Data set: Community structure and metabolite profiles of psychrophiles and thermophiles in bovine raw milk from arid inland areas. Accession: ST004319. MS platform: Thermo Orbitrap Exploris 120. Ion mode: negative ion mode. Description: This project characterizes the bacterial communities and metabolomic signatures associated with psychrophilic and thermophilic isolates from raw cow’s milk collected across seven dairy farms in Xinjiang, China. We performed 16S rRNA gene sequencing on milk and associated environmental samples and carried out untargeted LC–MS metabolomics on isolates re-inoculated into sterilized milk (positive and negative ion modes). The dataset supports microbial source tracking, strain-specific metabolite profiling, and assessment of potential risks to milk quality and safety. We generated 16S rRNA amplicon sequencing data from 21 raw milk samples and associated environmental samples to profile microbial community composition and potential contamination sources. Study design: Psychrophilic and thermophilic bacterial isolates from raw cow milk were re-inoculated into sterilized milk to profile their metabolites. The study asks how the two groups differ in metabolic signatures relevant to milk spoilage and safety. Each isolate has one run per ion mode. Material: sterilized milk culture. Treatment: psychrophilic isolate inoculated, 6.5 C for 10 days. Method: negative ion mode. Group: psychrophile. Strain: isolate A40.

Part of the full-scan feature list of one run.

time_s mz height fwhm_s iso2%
410 675.4989 1.3e6 36 -
410 370.1617 1.1e6 44 -
410 491.3225 1.0e6 2 -
410 695.4684 9.0e5 25 -
410 830.5950 6.8e5 23 -
410 355.3228 6.0e5 26 -
410 618.4438 5.6e5 2 -
410 717.5307 5.3e5 22 -
410 457.3703 3.3e5 8 -
410 549.3585 3.1e5 9 -
410 613.3921 3.1e5 39 -
410 457.2510 3.1e5 21 -
410 803.5650 3.1e5 17 -
410 349.2247 2.5e5 2 -
410 553.4137 2.1e5 2 -
411 117.9291 2.3e6 2 -
411 586.4173 3.4e5 4 -
411 652.4128 2.3e5 2 -
411 423.2191 2.5e6 2 5
411 337.2190 2.5e5 2 -
411 387.2769 2.4e5 2 -
411 673.4839 2.6e6 40 -
411 590.4490 1.5e6 3 -
411 647.4685 1.3e6 28 -
411 716.5269 1.1e6 25 -
411 456.2540 9.4e5 29 -
411 884.6851 7.8e5 43 -
411 699.5017 6.7e5 39 -
411 603.3927 3.4e5 5 -
411 715.5150 2.8e5 13 -
411 886.5569 2.1e5 19 -
412 743.5467 2.4e5 19 -
412 551.3104 2.3e5 5 -
412 582.3821 2.5e5 10 -
412 117.9291 2.6e6 2 -
412 371.1562 4.3e5 43 -
412 548.4011 3.8e5 2 -
413 481.3351 7.1e5 4 -
413 728.5339 7.1e5 28 -
413 377.2422 2.7e5 14 -
